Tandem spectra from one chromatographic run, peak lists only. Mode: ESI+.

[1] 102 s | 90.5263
major (50-100%)	56.9654
moderate (15-50%)	72.9376
minor (0-15%)	70.0131,72.0813,79.0183,88.0235

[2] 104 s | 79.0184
major (50-100%)	56.9655
moderate (15-50%)	67.5105
minor (0-15%)	58.5052,63.9984,76.5157,79.0221

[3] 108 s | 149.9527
major (50-100%)	105.9632
moderate (15-50%)	122.0192
minor (0-15%)	82.9474,90.9036,99.0035,131.9298,132.0035

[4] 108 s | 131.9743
major (50-100%)	99.0035,122.0192
moderate (15-50%)	90.9035
minor (0-15%)	60.9871,72.9377,78.9975,80.9931,86.0965,97.0078,104.0086,108.9137,131.9743

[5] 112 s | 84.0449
major (50-100%)	84.0448
moderate (15-50%)	56.0502
minor (0-15%)	72.0285

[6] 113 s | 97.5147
major (50-100%)	56.9655
moderate (15-50%)	56.9429,72.9376,86.0068
minor (0-15%)	55.0185,55.0549,55.9351,69.0340,69.0453,70.0657,70.9423,77.0016,88.9528,90.9481,95.0118

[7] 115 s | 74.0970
major (50-100%)	74.0969
moderate (15-50%)	56.0502
minor (0-15%)	57.0342,57.0705,58.0658,59.0735

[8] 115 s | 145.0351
major (50-100%)	121.9662
moderate (15-50%)	62.9297,103.9558

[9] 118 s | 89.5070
major (50-100%)	87.0044
moderate (15-50%)	72.9376,77.9992
minor (0-15%)	55.9350

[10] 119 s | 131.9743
major (50-100%)	99.0035,122.0193
moderate (15-50%)	90.9036
minor (0-15%)	60.9870,78.9975,80.9931,86.0968,97.0079,104.0088

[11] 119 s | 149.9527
major (50-100%)	105.9632
moderate (15-50%)	99.0035,122.0193
minor (0-15%)	62.9297,82.9474,90.9036,105.0701,121.9662,132.0035

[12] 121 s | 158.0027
major (50-100%)	97.0078,106.9921,125.0024
moderate (15-50%)	78.9974,111.9684
minor (0-15%)	54.9475,70.9423,74.0241,88.9527,129.9788

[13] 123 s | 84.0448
major (50-100%)	84.0448
moderate (15-50%)	56.0502
minor (0-15%)	72.0283

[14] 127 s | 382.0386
major (50-100%)	213.1129,214.1208,277.0499,295.0605,341.0116,359.0222
moderate (15-50%)	203.0110
minor (0-15%)	62.9296,96.0684,122.0712,187.9870,197.0942,198.1023,202.0031,204.0189,278.0338,318.0762,382.0382

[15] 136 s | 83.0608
major (50-100%)	83.0608
moderate (15-50%)	55.0549
minor (0-15%)	55.0187,56.0502,71.0296

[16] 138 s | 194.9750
major (50-100%)	109.9588
moderate (15-50%)	153.9482
minor (0-15%)	89.0600,138.0660,171.9587,194.9748

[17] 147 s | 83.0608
major (50-100%)	83.0608
moderate (15-50%)	55.0549
minor (0-15%)	53.0710

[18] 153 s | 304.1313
major (50-100%)	168.9906,175.0011,281.1152,304.1310
moderate (15-50%)	113.0598,156.9904,184.9854
minor (0-15%)	69.0339,170.9697,176.9803,192.0063,193.0122,198.0170,208.0012

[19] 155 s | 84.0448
major (50-100%)	84.0448
moderate (15-50%)	56.0502

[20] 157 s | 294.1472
major (50-100%)	175.0011,294.1467
moderate (15-50%)	271.1310
minor (0-15%)	58.0658,91.0544,156.9904,173.0054,176.9810,180.0063,182.0223,193.0117,198.0170,208.9832,233.1322,252.9731,276.1364

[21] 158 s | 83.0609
major (50-100%)	83.0608
moderate (15-50%)	55.0550
minor (0-15%)	56.0504

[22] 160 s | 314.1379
major (50-100%)	268.0956
moderate (15-50%)	212.1063,286.1060
minor (0-15%)	184.1116

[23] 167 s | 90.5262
major (50-100%)	72.0814
moderate (15-50%)	65.0391
minor (0-15%)	70.0656,72.0449

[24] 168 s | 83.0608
major (50-100%)	83.0608
moderate (15-50%)	55.0549

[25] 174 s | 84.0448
major (50-100%)	84.0448
moderate (15-50%)	56.0502

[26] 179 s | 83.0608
major (50-100%)	83.0608
moderate (15-50%)	55.0550
minor (0-15%)	57.9823

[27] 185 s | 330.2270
major (50-100%)	171.0137
moderate (15-50%)	153.0031,155.0188,239.1124,307.2111
minor (0-15%)	137.0083,156.9981,178.0349,194.0297,221.1020,223.1177,262.1281,289.2002

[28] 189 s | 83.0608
major (50-100%)	83.0608
moderate (15-50%)	55.0549
minor (0-15%)	56.0502,67.0903

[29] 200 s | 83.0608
major (50-100%)	83.0608
moderate (15-50%)	55.0549,56.0502

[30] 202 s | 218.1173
major (50-100%)	203.0853
moderate (15-50%)	162.0910
minor (0-15%)	127.0504,190.0864,190.1222,202.0774

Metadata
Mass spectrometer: q-exactive plus
This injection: run type: standard
Project: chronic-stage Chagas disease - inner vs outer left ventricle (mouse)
